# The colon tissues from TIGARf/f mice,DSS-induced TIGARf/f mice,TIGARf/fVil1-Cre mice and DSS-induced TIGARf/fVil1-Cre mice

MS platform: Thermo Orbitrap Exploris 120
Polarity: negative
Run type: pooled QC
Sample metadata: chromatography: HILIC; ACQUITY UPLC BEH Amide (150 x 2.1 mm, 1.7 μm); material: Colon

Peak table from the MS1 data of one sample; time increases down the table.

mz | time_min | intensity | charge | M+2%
438.904 | 5.60 | 1.4e5 | - | -
606.861 | 5.60 | 1.4e5 | - | -
536.881 | 5.60 | 1.4e5 | - | -
928.782 | 5.60 | 1.2e5 | 1 | 66
1014.737 | 5.60 | 1.2e5 | - | -
825.814 | 5.60 | 1.2e5 | - | -
524.855 | 5.60 | 1.2e5 | - | -
690.808 | 5.60 | 1.1e5 | - | -
925.788 | 5.60 | 1.0e5 | - | -
508.885 | 5.60 | 1.0e5 | - | -
990.794 | 5.60 | 1.0e5 | - | -
978.768 | 5.60 | 9.9e4 | 1 | -
455.894 | 5.60 | 9.5e4 | - | -
651.847 | 5.60 | 9.2e4 | - | -
490.857 | 5.60 | 9.2e4 | - | -
727.837 | 5.60 | 8.3e4 | - | -
528.907 | 5.60 | 7.9e4 | - | -
526.852 | 5.60 | 7.3e4 | - | -
827.812 | 5.60 | 7.2e4 | - | -
1000.818 | 5.60 | 6.6e4 | - | -
822.781 | 5.60 | 6.5e4 | - | -
553.871 | 5.60 | 5.9e4 | - | -
724.804 | 5.60 | 5.5e4 | - | -
904.839 | 5.60 | 5.5e4 | - | -
1018.734 | 5.60 | 5.1e4 | - | -
812.838 | 5.60 | 4.8e4 | - | -
430.929 | 5.60 | 4.6e4 | - | -
479.911 | 5.60 | 3.9e4 | - | -
592.831 | 5.60 | 3.8e4 | - | -
941.755 | 5.60 | 2.3e4 | - | -
804.864 | 5.61 | 2.4e5 | 1 | 35
412.956 | 5.61 | 2.3e5 | 1 | 22
408.910 | 5.61 | 2.2e5 | - | -
506.888 | 5.61 | 2.2e5 | - | -
608.910 | 5.61 | 2.1e5 | 1 | 28
649.849 | 5.61 | 1.8e5 | - | -
830.855 | 5.61 | 1.6e5 | - | -
916.761 | 5.61 | 1.5e5 | 1 | 96
629.859 | 5.61 | 1.5e5 | - | -
820.783 | 5.61 | 1.5e5 | - | -
